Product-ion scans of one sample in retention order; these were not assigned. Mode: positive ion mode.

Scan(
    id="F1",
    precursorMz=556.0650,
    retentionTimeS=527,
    peak_list={553.4054: 100, 117.0906: 64, 554.4139: 47, 175.1339: 36, 186.1268: 32, 233.1693: 17, 115.0791: 13, 291.2129: 13, 545.3220: 13, 227.2054: 12, 124.0915: 11, 554.2607: 11, 135.1039: 10, 552.9046: 10}
)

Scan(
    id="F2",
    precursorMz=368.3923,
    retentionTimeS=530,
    peak_list={368.3916: 100, 366.3622: 9, 355.0560: 7, 256.2655: 6, 284.2967: 5, 183.1830: 5, 348.1293: 4, 199.1525: 4, 200.1870: 3}
)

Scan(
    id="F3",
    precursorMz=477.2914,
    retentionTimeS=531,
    peak_list={98.9836: 100, 267.1734: 14, 435.3612: 13, 253.0448: 8, 421.2274: 7, 365.1600: 6, 436.3615: 5}
)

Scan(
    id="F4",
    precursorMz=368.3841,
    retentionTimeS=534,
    peak_list={306.0310: 100, 162.1514: 87, 282.2844: 76, 83.0859: 65, 366.3743: 65, 129.0557: 63, 135.1158: 63, 170.1490: 59, 240.2663: 54, 227.1293: 48, 331.3380: 46, 149.1310: 41, 349.3521: 39}
)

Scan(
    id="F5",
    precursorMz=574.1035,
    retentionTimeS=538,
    peak_list={117.0906: 100, 233.1719: 42, 175.1338: 31, 571.4255: 28, 186.1203: 21, 571.4048: 21, 227.1917: 19, 81.0303: 15, 253.1486: 15, 431.2838: 14, 465.3456: 14, 572.3149: 13, 215.1415: 13, 572.4097: 12}
)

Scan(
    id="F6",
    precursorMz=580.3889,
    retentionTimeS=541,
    peak_list={580.3887: 100, 227.2001: 14, 117.0903: 7, 578.4022: 7, 282.2798: 7, 186.1275: 5, 255.2328: 5, 248.1602: 5, 577.9185: 5, 324.2892: 4, 323.3100: 4, 175.1302: 3, 98.9826: 3, 341.3186: 3}
)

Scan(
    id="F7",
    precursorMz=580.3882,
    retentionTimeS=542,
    peak_list={580.3894: 100, 255.2286: 8, 282.2805: 7, 227.2006: 6, 578.4250: 5, 117.0908: 5, 186.1250: 4, 283.2601: 4, 98.9835: 4, 255.1999: 4, 175.1371: 3, 256.2406: 3, 504.4977: 3, 279.1852: 3}
)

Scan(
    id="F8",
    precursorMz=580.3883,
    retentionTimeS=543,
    peak_list={580.3865: 100, 227.1996: 8, 282.2774: 7, 577.9214: 7, 255.2320: 7, 98.9821: 6, 578.4088: 5, 159.1482: 5, 577.3922: 4, 280.2578: 4, 175.1302: 4, 109.1008: 4, 296.2630: 4, 228.2011: 4}
)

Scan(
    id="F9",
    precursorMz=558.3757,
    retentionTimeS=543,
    peak_list={558.3765: 100, 124.0870: 62, 227.2002: 31, 125.0857: 23, 255.2353: 20, 98.9846: 15, 133.0846: 14, 175.1324: 14, 503.3148: 12, 556.3789: 10, 85.0424: 9, 148.1157: 9, 369.8094: 9, 87.0386: 8}
)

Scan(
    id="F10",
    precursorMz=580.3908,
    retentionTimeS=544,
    peak_list={580.3871: 100, 341.3196: 13, 282.2796: 12, 255.2316: 11, 280.2631: 11, 99.0860: 11, 183.2123: 11, 215.1489: 11, 578.4187: 10, 89.0547: 10, 98.9853: 10, 311.3250: 9, 577.4003: 8, 256.2295: 8}
)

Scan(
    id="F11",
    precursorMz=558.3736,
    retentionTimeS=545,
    peak_list={558.3763: 100, 124.0865: 36, 87.0456: 10, 391.1987: 7, 126.0662: 7, 556.4233: 7, 264.2723: 6, 227.2042: 5, 123.0890: 5, 221.0252: 5, 175.1379: 4, 503.3328: 4, 119.0911: 4, 229.2119: 4}
)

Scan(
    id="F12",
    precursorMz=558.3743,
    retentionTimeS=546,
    peak_list={558.3712: 100, 124.0870: 64, 126.0705: 22, 125.0748: 17, 555.9080: 11, 171.1405: 10, 123.0965: 10, 174.9645: 10, 556.3708: 10, 391.1991: 10, 233.1716: 9, 555.4208: 9, 262.2542: 9, 401.4207: 9}
)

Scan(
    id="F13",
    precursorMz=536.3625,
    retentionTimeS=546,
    peak_list={536.3698: 100, 282.2794: 99, 283.2808: 45, 255.2335: 22, 101.0752: 18, 299.3084: 16, 281.2923: 13, 533.3920: 12, 256.2337: 11, 534.5509: 10, 361.7261: 10, 402.3757: 9, 87.0400: 9, 115.1073: 9}
)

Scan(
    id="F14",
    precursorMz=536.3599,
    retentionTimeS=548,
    peak_list={282.2792: 100, 198.9094: 17, 283.2786: 16, 299.3038: 13, 311.2901: 8, 534.4327: 8, 101.0657: 7, 284.2946: 7, 281.2967: 7, 534.3733: 7, 253.0738: 6, 223.0608: 6, 240.0552: 6, 372.1125: 6}
)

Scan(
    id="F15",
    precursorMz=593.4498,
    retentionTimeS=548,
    peak_list={117.0907: 100, 186.1249: 43, 310.3083: 35, 233.1793: 35, 311.2982: 33, 175.1302: 27, 81.0317: 27, 309.3236: 18, 590.4243: 17, 146.1197: 13, 447.3033: 13, 291.2060: 12, 591.3722: 12, 195.1464: 11}
)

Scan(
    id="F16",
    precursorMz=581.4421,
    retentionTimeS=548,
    peak_list={581.4368: 100, 579.5432: 20, 367.3650: 8, 98.9862: 6, 93.0722: 6, 558.0098: 6, 352.2948: 5, 579.2484: 5, 244.0864: 4, 282.2802: 4, 150.0923: 4, 579.3472: 4, 119.0856: 4, 174.1346: 4}
)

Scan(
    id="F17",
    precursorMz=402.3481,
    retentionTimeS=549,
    peak_list={150.0630: 100, 149.0944: 82, 177.0940: 49, 192.1168: 46, 263.1956: 45, 136.0454: 43, 177.0692: 42, 161.0560: 39, 229.0845: 37, 138.0719: 34, 400.3082: 33, 254.1140: 27, 400.2721: 27, 175.1123: 24}
)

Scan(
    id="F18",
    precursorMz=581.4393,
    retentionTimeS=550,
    peak_list={581.4395: 100, 579.5536: 1}
)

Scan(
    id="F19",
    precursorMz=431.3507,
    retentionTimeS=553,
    peak_list={98.9837: 100, 431.3562: 53, 167.0689: 26, 116.9952: 25, 429.3734: 17, 165.0881: 15, 429.3147: 10, 429.2805: 7, 165.0549: 7, 267.1725: 5, 249.1461: 5, 85.1017: 5, 429.0540: 4, 271.2002: 4}
)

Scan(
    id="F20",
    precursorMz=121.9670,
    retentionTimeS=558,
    peak_list={121.9665: 100, 121.0467: 6, 122.0901: 3}
)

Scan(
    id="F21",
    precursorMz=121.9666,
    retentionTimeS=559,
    peak_list={121.9663: 100, 122.0952: 22, 122.0649: 18}
)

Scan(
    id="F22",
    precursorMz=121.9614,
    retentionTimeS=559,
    peak_list={121.9661: 100, 122.0938: 17, 122.0715: 8, 121.0741: 5, 121.0543: 4}
)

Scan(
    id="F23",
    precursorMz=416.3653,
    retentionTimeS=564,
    peak_list={416.3656: 100, 151.0750: 77, 205.1177: 22, 191.1063: 16, 219.1354: 12, 119.0833: 12, 177.0911: 12, 192.0844: 10, 285.8116: 9, 148.0462: 9, 213.1225: 8, 244.1408: 8, 123.0394: 7, 246.1075: 7}
)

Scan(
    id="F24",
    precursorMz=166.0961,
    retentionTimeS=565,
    peak_list={166.0972: 100, 124.0868: 92, 125.0812: 8, 148.0923: 6}
)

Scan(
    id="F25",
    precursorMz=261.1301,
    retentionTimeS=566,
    peak_list={261.1300: 100, 137.0955: 9, 201.1359: 5}
)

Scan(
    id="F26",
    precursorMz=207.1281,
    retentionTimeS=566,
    peak_list={207.1250: 100, 148.0875: 51, 165.1144: 37, 166.0975: 20, 83.0611: 19, 121.0872: 9, 149.0592: 8, 150.0666: 5}
)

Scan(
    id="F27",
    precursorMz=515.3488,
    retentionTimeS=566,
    peak_list={513.4049: 100, 283.2693: 98, 176.9576: 67, 480.1633: 54, 512.4883: 54, 513.3602: 48, 223.2024: 44, 343.7758: 43, 412.2078: 41, 346.1704: 39, 475.4229: 39, 269.1531: 38, 329.2012: 36, 377.8942: 36}
)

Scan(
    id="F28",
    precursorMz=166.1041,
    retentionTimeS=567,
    peak_list={124.0876: 100, 125.0720: 7, 148.0875: 6, 83.0594: 5, 147.0978: 5, 123.0893: 4, 84.0649: 4}
)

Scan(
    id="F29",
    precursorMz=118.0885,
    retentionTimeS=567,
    peak_list={118.0868: 100, 100.0356: 11, 100.0732: 11, 98.9493: 5}
)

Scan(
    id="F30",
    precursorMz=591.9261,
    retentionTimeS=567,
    peak_list={227.2023: 100, 255.2298: 79, 311.3162: 72, 283.2662: 52, 588.5442: 51, 589.5577: 51, 589.4208: 43, 445.2657: 33, 193.1359: 32, 254.0466: 31, 588.4095: 31, 198.9945: 28, 310.3017: 28, 355.0728: 28}
)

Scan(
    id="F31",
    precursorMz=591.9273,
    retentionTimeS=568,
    peak_list={283.2618: 100, 310.3108: 86, 227.2027: 83, 589.3770: 72, 588.5542: 70, 199.1318: 50, 158.1572: 49, 183.1738: 36, 589.4267: 35, 311.3074: 33, 329.2261: 33, 82.9462: 31, 425.1801: 31, 211.0417: 30}
)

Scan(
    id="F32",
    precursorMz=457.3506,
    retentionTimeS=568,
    peak_list={457.3465: 100, 455.3374: 10, 171.0096: 7, 291.1612: 7, 454.5276: 7, 123.1202: 7, 287.1425: 7, 289.1599: 6, 93.0635: 6, 439.3086: 6, 373.1838: 5, 252.2315: 5, 443.2542: 5, 455.2069: 5}
)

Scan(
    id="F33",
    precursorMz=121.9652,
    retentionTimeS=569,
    peak_list={121.9658: 100, 122.0937: 25, 122.0668: 11, 121.0750: 8, 122.1601: 6}
)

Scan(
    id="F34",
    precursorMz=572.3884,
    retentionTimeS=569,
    peak_list={572.3907: 100, 569.3922: 28, 569.4790: 25, 227.1976: 18, 570.4597: 18, 570.4100: 14, 117.0920: 13, 135.0546: 13, 189.0910: 11, 404.3024: 11, 530.2877: 11, 371.2275: 10, 490.2654: 10, 393.8831: 10}
)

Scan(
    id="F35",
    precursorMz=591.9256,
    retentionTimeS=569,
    peak_list={310.3089: 100, 283.2593: 68, 227.2031: 58, 373.2698: 43, 311.3032: 35, 445.3061: 31, 589.4262: 31, 574.9460: 29, 479.3367: 26, 589.3473: 26, 590.3812: 26, 327.3304: 25, 356.1833: 25, 97.0996: 23}
)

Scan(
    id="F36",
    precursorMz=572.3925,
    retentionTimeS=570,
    peak_list={572.3911: 100, 569.4082: 11, 569.5175: 8, 570.3984: 8, 565.0746: 8, 147.1129: 5, 89.0611: 5, 168.1108: 5, 322.1651: 5, 437.1893: 5, 112.0770: 5, 570.5132: 5, 122.0712: 4, 256.1949: 4}
)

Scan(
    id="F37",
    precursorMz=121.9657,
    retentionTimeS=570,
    peak_list={121.9644: 100, 83.0628: 12, 103.9570: 8, 120.0819: 6}
)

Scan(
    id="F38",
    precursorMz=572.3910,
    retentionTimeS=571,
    peak_list={572.3937: 100, 329.2542: 5, 569.3962: 4, 569.3248: 4, 255.2269: 4, 569.4587: 4, 311.2931: 4, 373.2578: 3, 133.0869: 3, 198.1139: 3, 570.4136: 3, 84.0860: 3, 564.2098: 3, 299.2866: 3}
)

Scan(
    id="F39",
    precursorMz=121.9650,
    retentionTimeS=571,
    peak_list={121.9661: 100, 94.0395: 6}
)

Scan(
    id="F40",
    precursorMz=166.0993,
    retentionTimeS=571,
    peak_list={166.0967: 100, 124.0870: 75, 125.0833: 16, 148.0865: 9, 122.0633: 6, 84.0448: 4}
)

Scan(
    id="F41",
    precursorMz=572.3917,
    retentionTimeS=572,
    peak_list={572.3922: 100, 313.1997: 13, 283.2635: 10, 536.9867: 10, 111.1167: 9, 237.0680: 8, 316.2453: 8, 221.1371: 7, 569.2496: 7, 359.2598: 6, 532.9926: 6, 99.0773: 6, 205.1585: 6, 253.2524: 6}
)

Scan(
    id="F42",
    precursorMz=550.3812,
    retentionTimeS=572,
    peak_list={550.3876: 100, 548.3069: 29, 547.3829: 27, 240.2516: 22, 109.0776: 19, 548.3515: 19, 155.0566: 18, 264.1868: 18, 135.1160: 18, 285.1330: 18, 296.3412: 18, 547.4738: 18, 255.2306: 17, 312.2551: 16}
)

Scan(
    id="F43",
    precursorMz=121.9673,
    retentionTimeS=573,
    peak_list={121.9660: 100, 83.0616: 3}
)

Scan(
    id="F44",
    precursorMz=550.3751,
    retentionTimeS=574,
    peak_list={479.3228: 100, 550.3809: 88, 547.3972: 51, 215.0900: 45, 548.3668: 45, 211.0848: 43, 216.1037: 43, 451.4136: 42, 368.3335: 39, 255.2270: 38, 270.2410: 38, 297.2560: 38, 142.0616: 37, 311.1351: 37}
)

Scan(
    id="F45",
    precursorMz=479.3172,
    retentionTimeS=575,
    peak_list={479.3240: 100, 98.9836: 95, 435.3593: 28, 124.9360: 22, 311.1323: 16, 226.2168: 15, 477.3141: 10, 255.1553: 9, 283.1701: 9, 476.3916: 9, 285.1789: 8, 411.0125: 8, 267.1737: 8, 432.3059: 8}
)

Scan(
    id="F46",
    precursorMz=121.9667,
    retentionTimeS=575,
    peak_list={121.9656: 100, 108.0703: 2, 96.0797: 2}
)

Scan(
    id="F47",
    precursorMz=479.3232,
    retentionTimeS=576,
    peak_list={479.3236: 100, 98.9838: 56, 283.2733: 10, 267.1609: 7, 124.9373: 7, 299.0624: 6, 344.8079: 6, 412.9921: 6, 476.2933: 6, 200.1341: 6, 242.2835: 6, 184.8819: 6, 199.1326: 6, 359.2118: 6}
)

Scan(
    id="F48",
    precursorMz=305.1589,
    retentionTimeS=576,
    peak_list={305.1556: 100, 303.1380: 15, 107.9676: 14, 303.1639: 14, 113.0608: 9, 227.1237: 6, 212.2316: 5}
)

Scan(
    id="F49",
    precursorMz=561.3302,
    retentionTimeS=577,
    peak_list={559.3822: 100, 561.3225: 80, 559.5200: 39, 124.0916: 23, 281.2991: 14, 310.3177: 12, 265.2762: 10, 152.1514: 9, 117.0942: 9, 124.0351: 8, 515.3190: 7, 110.1072: 7, 169.0314: 7, 559.5985: 7}
)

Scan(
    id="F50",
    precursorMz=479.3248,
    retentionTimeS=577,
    peak_list={479.3259: 100, 98.9832: 67, 124.9367: 16, 435.3546: 11, 116.9940: 10, 311.1398: 9, 238.2536: 7, 337.6647: 7, 281.3019: 6, 95.0872: 6, 344.0847: 6, 477.2117: 6, 242.1308: 6, 406.8221: 5}
)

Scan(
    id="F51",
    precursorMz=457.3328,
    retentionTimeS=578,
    peak_list={455.3248: 100, 289.1602: 53, 290.9664: 49, 85.0751: 44, 147.1168: 42, 173.1178: 41, 199.0814: 41, 291.1139: 39, 90.9797: 37, 84.0616: 34, 411.2398: 34, 172.0122: 31, 369.2220: 31, 322.9737: 29}
)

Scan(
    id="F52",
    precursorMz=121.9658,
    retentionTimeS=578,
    peak_list={121.9658: 100, 122.0968: 25, 121.0746: 14, 122.0723: 7}
)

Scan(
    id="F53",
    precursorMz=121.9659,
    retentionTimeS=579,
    peak_list={121.9653: 100, 80.9411: 1}
)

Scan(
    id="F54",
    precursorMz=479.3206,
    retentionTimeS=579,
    peak_list={479.3224: 100, 98.9848: 37, 267.1708: 13, 80.9755: 10, 476.2999: 6, 311.1323: 6, 124.9375: 5, 201.1017: 4, 293.7733: 4, 435.3456: 4, 169.1966: 4, 116.9927: 3, 170.0297: 3, 277.1123: 3}
)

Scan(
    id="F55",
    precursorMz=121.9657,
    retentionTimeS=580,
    peak_list={121.9656: 100, 112.0486: 4}
)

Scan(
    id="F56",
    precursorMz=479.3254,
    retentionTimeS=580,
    peak_list={479.3213: 100, 98.9836: 54, 124.9347: 14, 311.1414: 11, 312.1350: 10, 267.1770: 10, 435.3578: 9, 113.1291: 8, 107.0857: 7, 261.1079: 7, 134.0894: 6, 209.0683: 6, 268.1711: 5, 227.2032: 5}
)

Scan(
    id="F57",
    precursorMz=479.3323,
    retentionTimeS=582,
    peak_list={98.9836: 100, 311.1407: 23, 436.3669: 19, 124.9382: 16, 435.3623: 16, 192.7888: 14, 228.1988: 13, 116.9973: 12, 321.3096: 10, 80.9392: 10, 199.0663: 9, 267.1666: 9, 90.9745: 9, 460.9887: 9}
)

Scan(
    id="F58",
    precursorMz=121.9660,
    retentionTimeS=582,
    peak_list={121.9662: 100, 83.0680: 3}
)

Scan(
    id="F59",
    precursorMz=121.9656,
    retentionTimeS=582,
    peak_list={121.9655: 100, 103.9494: 2}
)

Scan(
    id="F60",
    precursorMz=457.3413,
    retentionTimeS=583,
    peak_list={457.3423: 100, 455.3421: 12, 171.0194: 9, 171.0871: 6, 175.1526: 6, 411.2771: 6, 123.0405: 5, 172.0872: 5, 290.7055: 5, 424.3157: 5, 289.1638: 5, 350.1128: 4, 454.3937: 4, 455.2473: 4}
)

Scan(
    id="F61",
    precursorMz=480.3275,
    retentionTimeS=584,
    peak_list={480.3268: 100, 311.1343: 36, 124.9428: 34, 98.9894: 30, 436.3588: 25, 172.1088: 21, 165.0709: 21, 478.5457: 20, 99.1232: 19, 87.0421: 18, 312.3072: 18, 319.1865: 18, 268.1812: 17, 89.0660: 16}
)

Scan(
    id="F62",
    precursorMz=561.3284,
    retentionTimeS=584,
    peak_list={561.3293: 100, 559.3826: 64, 282.2804: 21, 124.0867: 17, 310.3092: 13, 559.5035: 8, 127.0894: 7, 125.0864: 7, 235.1002: 7, 297.2210: 6, 558.4941: 6, 357.2082: 6, 309.3262: 6, 177.1181: 5}
)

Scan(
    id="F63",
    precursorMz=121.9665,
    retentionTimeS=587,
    peak_list={121.9666: 100, 83.0631: 6}
)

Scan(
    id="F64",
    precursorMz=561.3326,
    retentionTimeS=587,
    peak_list={561.3275: 100, 559.3811: 80, 310.3191: 10, 457.2643: 10, 558.5057: 9, 515.3079: 8, 559.5170: 8, 124.0874: 7, 255.2433: 7, 544.4807: 6, 470.6642: 6, 242.0793: 6, 270.7551: 6, 126.0650: 5}
)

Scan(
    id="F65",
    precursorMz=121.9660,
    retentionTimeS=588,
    peak_list={121.9663: 100, 122.0902: 2}
)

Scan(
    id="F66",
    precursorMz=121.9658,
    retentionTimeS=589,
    peak_list={121.9661: 100, 106.0567: 2, 80.9406: 2}
)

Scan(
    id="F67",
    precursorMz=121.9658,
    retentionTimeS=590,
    peak_list={121.9664: 100, 103.9579: 3, 82.0523: 3}
)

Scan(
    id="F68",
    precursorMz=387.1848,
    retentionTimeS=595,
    peak_list={385.2565: 100, 341.1906: 84, 283.1462: 31, 216.9313: 30, 319.1189: 29, 301.9609: 27, 322.9657: 26}
)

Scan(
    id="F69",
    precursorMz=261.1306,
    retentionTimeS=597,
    peak_list={261.1306: 100, 158.9592: 11, 221.0994: 11, 83.0848: 9, 220.1769: 6, 228.8942: 6, 242.1048: 6}
)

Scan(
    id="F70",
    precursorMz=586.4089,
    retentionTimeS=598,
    peak_list={586.4078: 100, 583.9096: 13, 149.0801: 10, 584.4004: 9, 559.8791: 9, 583.2887: 9, 583.3917: 9, 399.3224: 8, 276.0321: 8, 170.0363: 7, 216.9228: 7, 502.0342: 7, 538.9388: 7, 162.0407: 7}
)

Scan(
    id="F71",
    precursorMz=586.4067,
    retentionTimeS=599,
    peak_list={586.4091: 100, 582.8707: 18, 583.3917: 13, 514.3486: 11, 250.1427: 10, 87.0398: 9, 561.8342: 9, 584.3554: 9, 215.1766: 8, 199.0924: 8, 186.1167: 7, 300.1988: 7, 320.1473: 7, 349.9693: 6}
)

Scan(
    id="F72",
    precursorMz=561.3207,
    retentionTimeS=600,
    peak_list={561.3265: 100, 559.3765: 71, 559.5181: 38, 282.2759: 14, 188.2113: 9, 522.3200: 8, 101.0652: 7, 508.3836: 6, 125.0660: 6, 526.3985: 6, 559.2833: 5, 484.7195: 5, 326.9364: 5, 431.1735: 5}
)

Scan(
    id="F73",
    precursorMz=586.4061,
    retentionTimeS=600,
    peak_list={586.4031: 100, 393.9697: 20, 584.3929: 16, 583.3926: 14, 417.9693: 10, 583.3061: 10, 310.2904: 10, 451.0038: 10, 504.9800: 9, 247.9528: 8, 583.6600: 8, 123.0516: 7, 421.4384: 7, 558.0258: 7}
)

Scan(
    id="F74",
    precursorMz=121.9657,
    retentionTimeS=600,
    peak_list={121.9654: 100, 90.0205: 5, 80.9371: 2}
)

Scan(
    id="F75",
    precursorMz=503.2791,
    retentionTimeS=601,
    peak_list={503.2835: 100, 501.3377: 36, 399.2300: 12, 357.1754: 11, 190.0245: 11, 375.2005: 10, 412.2765: 10, 499.9629: 9, 445.3174: 9, 459.3439: 9, 179.1790: 9, 500.2596: 8, 137.0975: 7, 206.8639: 7}
)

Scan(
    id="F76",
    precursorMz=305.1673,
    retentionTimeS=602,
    peak_list={212.2343: 100, 303.1433: 93, 168.0427: 87, 155.9623: 44, 233.1538: 43, 91.0522: 41, 187.9969: 41, 213.2409: 37, 258.9834: 37, 274.1428: 35, 190.0163: 33}
)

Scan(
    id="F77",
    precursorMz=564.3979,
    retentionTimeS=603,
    peak_list={561.3257: 100, 562.3284: 52, 561.3942: 37, 282.2861: 22, 564.3953: 21, 310.3104: 19, 562.4026: 15, 281.3028: 14, 494.3263: 10, 283.2579: 9, 309.3488: 8, 157.1095: 8, 101.0956: 7, 327.3398: 7}
)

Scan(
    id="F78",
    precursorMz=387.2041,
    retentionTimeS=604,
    peak_list={387.1986: 100, 385.2549: 50, 385.2971: 20, 340.0809: 11, 147.0735: 10, 320.9664: 10, 90.9773: 9, 325.3479: 8, 342.2025: 8, 232.9942: 7, 304.9866: 7, 318.9831: 7, 299.0633: 6, 138.0941: 6}
)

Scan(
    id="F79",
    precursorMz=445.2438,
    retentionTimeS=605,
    peak_list={445.2426: 100, 443.3013: 55, 399.2317: 20, 443.2520: 11, 140.0778: 11, 277.1067: 9, 296.0927: 9, 441.2574: 7, 278.1465: 7, 375.0152: 6, 199.1694: 6, 401.2351: 6, 281.0031: 6, 345.1354: 5}
)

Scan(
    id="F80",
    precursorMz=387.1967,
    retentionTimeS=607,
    peak_list={387.1967: 100, 385.2552: 29, 385.2912: 18, 283.1460: 9, 284.1554: 8, 382.9157: 7, 223.0537: 7, 304.9848: 6, 168.0556: 6, 371.1728: 6, 118.8738: 5, 296.3344: 4}
)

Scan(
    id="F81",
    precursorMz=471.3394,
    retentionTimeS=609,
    peak_list={468.4343: 100, 314.1304: 93, 81.0686: 88, 386.9824: 76, 468.5496: 74, 211.0434: 67, 133.0804: 55, 258.8943: 52, 112.1186: 48, 403.1403: 41, 409.1182: 41}
)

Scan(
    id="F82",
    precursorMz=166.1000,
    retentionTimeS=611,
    peak_list={166.0962: 100, 124.0868: 93, 125.0888: 20, 125.0673: 17, 148.0890: 9, 133.0659: 6, 150.0639: 5, 83.0590: 5, 137.1041: 4, 107.0560: 4}
)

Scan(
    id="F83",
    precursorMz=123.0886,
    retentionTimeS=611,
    peak_list={123.0908: 100, 88.0938: 10, 77.0771: 8, 80.9389: 6, 100.9554: 6, 83.0601: 6}
)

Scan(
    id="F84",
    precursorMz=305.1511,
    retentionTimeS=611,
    peak_list={303.1320: 100, 91.0536: 88, 212.2362: 71, 91.0445: 56, 169.0448: 53, 170.0241: 47, 223.1813: 47, 190.0099: 41, 204.0765: 37, 248.0913: 32, 168.0399: 31, 212.2171: 31, 236.9906: 29}
)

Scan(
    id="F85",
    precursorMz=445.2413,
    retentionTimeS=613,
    peak_list={445.2413: 100, 443.3290: 17, 410.1096: 14, 118.0557: 8, 442.2256: 8, 442.3391: 8, 174.0135: 6, 130.9680: 5, 353.2317: 5, 254.0566: 5, 399.2538: 5, 226.9444: 4}
)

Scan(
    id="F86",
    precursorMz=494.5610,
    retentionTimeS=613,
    peak_list={87.0419: 100, 271.3246: 100, 375.2089: 100, 98.9846: 97, 106.9656: 90, 267.1787: 90, 349.0936: 90, 162.9941: 86, 175.1512: 86, 256.9449: 83, 304.9704: 72, 492.5364: 72, 242.2846: 69, 377.1703: 69}
)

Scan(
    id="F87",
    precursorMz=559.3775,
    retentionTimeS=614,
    peak_list={559.3829: 100, 557.4142: 15, 557.3566: 11, 429.3174: 11, 126.0675: 9, 515.3240: 9, 286.1354: 9, 204.9867: 8, 541.4041: 8, 152.9681: 7, 271.1167: 7, 371.0718: 7, 556.3101: 7, 556.3779: 7}
)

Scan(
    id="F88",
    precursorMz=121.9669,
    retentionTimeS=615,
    peak_list={121.9658: 100, 81.0467: 1}
)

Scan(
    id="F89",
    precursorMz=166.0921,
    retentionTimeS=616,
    peak_list={124.0876: 100, 84.0414: 8, 123.0508: 7, 125.0840: 6, 80.9462: 5, 84.0636: 4}
)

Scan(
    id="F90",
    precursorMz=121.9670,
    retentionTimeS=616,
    peak_list={121.9662: 100, 103.9544: 2}
)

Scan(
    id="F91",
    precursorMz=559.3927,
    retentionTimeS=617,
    peak_list={457.2691: 100, 557.4109: 75, 521.2913: 62, 87.0438: 56, 90.9751: 52, 555.5744: 49, 557.3620: 48, 515.3365: 47, 226.1230: 42, 556.3747: 42, 442.2343: 40, 354.9836: 36, 158.9524: 35, 122.9805: 32}
)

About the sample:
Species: Homo sapiens
MS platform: maXis impact HD
Sample: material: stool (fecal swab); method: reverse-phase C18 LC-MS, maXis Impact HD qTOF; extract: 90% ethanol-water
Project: American Gut Phase 1 - Metabolomics
